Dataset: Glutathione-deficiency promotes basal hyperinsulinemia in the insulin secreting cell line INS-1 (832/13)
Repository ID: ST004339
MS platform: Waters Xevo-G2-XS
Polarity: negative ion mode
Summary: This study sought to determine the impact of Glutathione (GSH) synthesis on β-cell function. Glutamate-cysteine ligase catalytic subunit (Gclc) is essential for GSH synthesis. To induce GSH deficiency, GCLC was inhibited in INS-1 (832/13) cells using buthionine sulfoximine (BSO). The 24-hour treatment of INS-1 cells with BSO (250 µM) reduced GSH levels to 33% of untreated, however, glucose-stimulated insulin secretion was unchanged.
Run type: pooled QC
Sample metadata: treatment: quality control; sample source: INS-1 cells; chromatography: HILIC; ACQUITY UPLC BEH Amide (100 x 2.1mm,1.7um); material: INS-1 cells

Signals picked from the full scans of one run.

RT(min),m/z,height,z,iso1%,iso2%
7.38,536.069,7.5e3,-,-,-
7.39,383.076,2.1e4,1,15,-
7.39,877.323,1.5e4,1,50,-
7.39,519.053,8.7e3,1,21,-
7.39,322.045,6.9e4,-,-,-
7.39,607.077,2.0e4,1,26,-
7.39,248.970,1.0e4,-,-,-
7.39,336.999,8.4e3,-,-,-
7.40,548.087,1.8e4,1,22,14
7.40,188.055,9.5e3,-,-,-
7.40,712.760,1.2e4,2,73,-
7.40,875.035,6.9e3,1,26,-
7.41,408.011,1.0e5,1,10,2
7.41,504.000,5.0e4,1,15,13
7.41,427.401,4.4e4,-,-,-
7.41,448.003,3.0e4,1,12,8
7.41,545.978,1.8e4,1,14,-
7.41,853.053,1.4e4,1,25,-
7.41,485.987,1.3e4,1,17,-
7.41,427.613,1.3e4,1,21,-
7.41,405.080,7.8e3,-,-,-
7.41,328.043,7.6e3,-,-,-
7.41,572.077,8.9e4,1,15,4
7.41,426.496,8.3e4,-,-,-
7.41,243.019,3.6e4,-,-,-
7.41,467.977,2.1e4,1,14,-
7.41,134.046,8.0e3,-,-,-
7.41,442.014,7.8e3,-,-,-
7.42,187.108,1.8e4,-,-,-
7.42,390.116,3.5e4,1,16,4
7.42,355.061,1.3e4,-,-,-
7.42,404.054,6.5e3,-,-,-
7.43,244.045,1.7e4,-,-,-
7.43,372.104,1.4e4,1,25,-
7.43,446.070,8.3e3,-,-,-
7.44,408.124,4.9e4,1,17,-
7.44,146.045,1.9e4,1,7,-
7.44,629.136,1.7e4,-,-,-
7.44,467.091,1.7e4,1,18,-
7.44,424.048,1.3e4,1,19,-
7.44,128.034,1.0e4,-,-,-
7.44,320.988,7.3e3,-,-,-
7.44,440.139,1.8e4,1,17,8
7.44,262.058,1.7e4,-,-,-
7.44,537.184,1.0e4,1,33,-
7.45,396.051,5.9e4,1,13,10
7.45,346.056,1.9e4,-,-,-
7.45,401.069,1.2e4,-,-,-
7.45,376.100,6.7e3,-,-,-
7.45,280.036,6.1e4,-,-,-
7.45,96.968,4.1e4,-,-,-
7.45,307.149,3.8e4,-,-,-
7.45,477.189,3.3e4,1,21,-
7.45,463.170,1.5e4,-,-,-
7.45,276.072,1.4e4,-,-,-
7.45,186.040,1.2e4,-,-,-
7.45,476.191,7.0e3,-,-,-
7.45,405.127,6.5e3,-,-,-
7.46,308.097,6.2e4,1,11,4
7.46,182.058,4.3e4,1,6,2
7.46,228.063,3.3e4,1,7,-
7.46,174.040,2.8e4,-,-,-
7.46,122.983,1.8e4,-,-,-
7.46,239.017,1.6e4,-,-,-
7.46,290.089,1.1e4,-,-,-
7.46,1012.301,1.1e4,1,27,-
7.46,829.234,1.1e4,-,-,-
7.46,204.049,8.9e3,-,-,-
7.46,1195.369,7.5e3,1,46,16
7.46,314.102,7.4e3,-,-,-
7.46,190.035,6.7e3,-,-,-
7.46,168.278,6.1e3,-,-,-
7.46,288.087,2.0e4,-,-,-
7.46,628.156,1.8e4,-,-,-
7.46,243.080,1.4e4,-,-,-
7.46,293.134,6.3e3,-,-,-
7.47,315.097,3.9e4,-,-,-
7.47,237.090,2.4e4,-,-,-
7.47,259.024,1.6e4,-,-,-
7.47,133.013,9.0e3,-,-,-
7.47,301.072,7.2e3,-,-,-
7.47,811.221,6.3e3,1,25,-
7.47,449.151,8.6e4,1,15,3
7.47,316.084,4.9e4,1,12,-
7.47,248.970,9.8e3,-,-,-
7.47,867.883,6.3e3,2,73,-
7.48,438.137,6.9e3,1,23,-
7.49,184.985,3.5e4,-,-,-
7.49,275.086,5.2e4,-,-,-
7.49,285.120,8.8e3,-,-,-
7.50,166.974,3.1e4,-,-,-
7.50,148.964,2.4e4,-,-,-
7.50,226.942,2.5e4,1,7,-
7.50,244.951,1.6e4,-,-,-
7.50,156.935,1.2e4,-,-,-
7.50,1005.164,1.0e4,3,162,-
7.50,205.034,7.7e3,-,-,-
7.51,725.177,9.6e3,1,36,-
7.51,210.991,7.7e3,-,-,-
7.52,154.974,4.7e4,-,-,-
7.52,214.940,1.8e4,-,-,-
7.52,203.103,1.0e4,-,-,-
7.52,453.072,7.9e3,1,25,-
7.53,1179.577,3.5e4,2,133,-
7.53,132.029,2.5e4,-,-,-
7.53,232.950,1.4e4,-,-,-
7.53,786.047,9.7e3,3,137,-
7.53,431.140,8.6e3,1,26,14
7.53,306.078,6.4e3,-,-,-
7.54,482.101,4.1e4,1,16,11
7.55,380.678,3.0e4,2,34,-
7.55,136.963,1.8e4,-,-,-
7.55,429.125,1.6e4,1,27,-
7.55,642.320,8.6e3,1,29,-
7.55,320.656,8.3e3,2,37,-
7.55,421.146,3.0e4,1,17,-
7.55,438.020,2.0e4,-,-,-
7.55,407.129,1.6e4,1,23,-
7.55,236.901,9.3e3,-,-,-
7.55,300.049,8.2e3,-,-,-
7.55,233.957,7.1e3,-,-,-
7.56,262.074,3.9e4,1,19,-
7.56,243.061,2.6e4,-,-,-
7.56,261.236,1.8e4,-,-,-
7.56,244.045,1.3e4,-,-,-
7.56,236.904,9.7e3,1,27,-
7.56,405.117,9.7e3,1,21,-
7.56,601.297,7.7e3,1,27,-
7.56,302.067,5.7e4,1,10,-
7.56,751.332,7.5e3,2,75,-
7.57,318.093,8.4e3,-,-,-
7.58,173.008,6.9e4,1,6,-
7.59,286.068,7.2e4,-,-,-
7.59,338.065,1.1e4,-,-,-
7.60,304.078,6.5e4,1,11,-
7.60,229.044,1.7e4,-,-,-
7.60,129.018,1.3e4,-,-,-
7.60,287.066,7.6e3,-,-,-
7.60,191.270,4.6e4,-,-,-
7.61,294.993,3.0e4,1,15,-
7.61,337.037,8.2e3,-,-,-
7.61,296.982,7.8e3,-,-,-
7.62,518.982,1.2e4,1,18,-
7.62,581.133,7.6e3,1,25,20
7.62,296.986,7.4e3,-,-,-
7.62,372.970,6.8e3,-,-,-
7.63,441.032,1.9e4,1,18,5
7.63,665.291,7.4e3,2,64,-
7.64,403.198,9.2e4,1,8,-
7.64,480.972,2.0e4,1,15,-
7.64,403.359,2.8e4,-,-,-
7.64,152.984,2.5e4,1,6,-
7.64,308.977,6.5e3,-,-,-
7.65,384.985,2.4e4,-,-,-
7.65,586.101,1.6e4,1,23,14
7.65,444.950,6.7e3,1,16,-
7.65,511.072,2.2e4,2,32,-
7.65,218.945,1.8e4,-,-,-
7.65,337.014,7.5e3,-,-,-
7.67,248.973,1.1e4,-,-,-
7.67,667.826,1.2e4,-,-,-
7.67,667.572,8.1e3,2,106,-
7.67,707.820,6.6e3,2,76,-
7.68,620.054,4.2e4,1,18,5
7.68,255.232,8.5e3,-,-,-
7.69,728.177,1.3e4,-,-,-
7.69,577.009,7.5e3,-,-,-
7.69,296.870,8.2e3,-,-,-
7.69,312.892,6.9e3,-,-,-
7.69,314.881,6.3e3,-,-,-
7.69,609.082,6.2e3,1,27,-
7.70,1008.482,1.5e4,2,119,-
7.70,236.904,1.7e4,-,-,-
7.70,489.991,1.4e4,-,-,-
7.70,340.022,1.2e4,1,22,-
7.70,401.014,1.1e4,1,15,-
7.70,254.911,7.2e3,-,-,-
7.70,762.368,6.5e3,1,37,-
7.71,913.911,1.5e4,2,96,-
7.71,234.914,3.6e4,-,-,-
7.71,294.879,8.7e3,1,18,-
7.71,629.144,8.3e3,1,30,21
7.72,640.138,8.6e4,1,20,8
7.72,604.069,3.5e4,1,18,-
7.72,417.013,8.4e3,2,32,-
7.72,574.094,6.6e3,-,-,-
7.73,625.220,1.9e4,-,-,-
7.73,563.120,1.8e4,1,27,-
7.73,527.119,7.6e3,1,24,-
7.73,1023.988,7.2e3,2,92,-
7.73,463.171,7.0e3,1,24,-
7.73,581.084,8.2e4,1,19,10
7.73,738.246,1.7e4,1,36,-
7.73,714.670,1.6e4,3,113,-
7.73,308.098,1.3e4,-,-,-
7.73,611.206,1.2e4,1,29,-
7.74,294.082,4.6e4,-,-,-
7.74,304.064,1.2e4,-,-,-
7.74,480.084,1.2e4,1,19,-
7.74,306.075,7.9e3,-,-,-
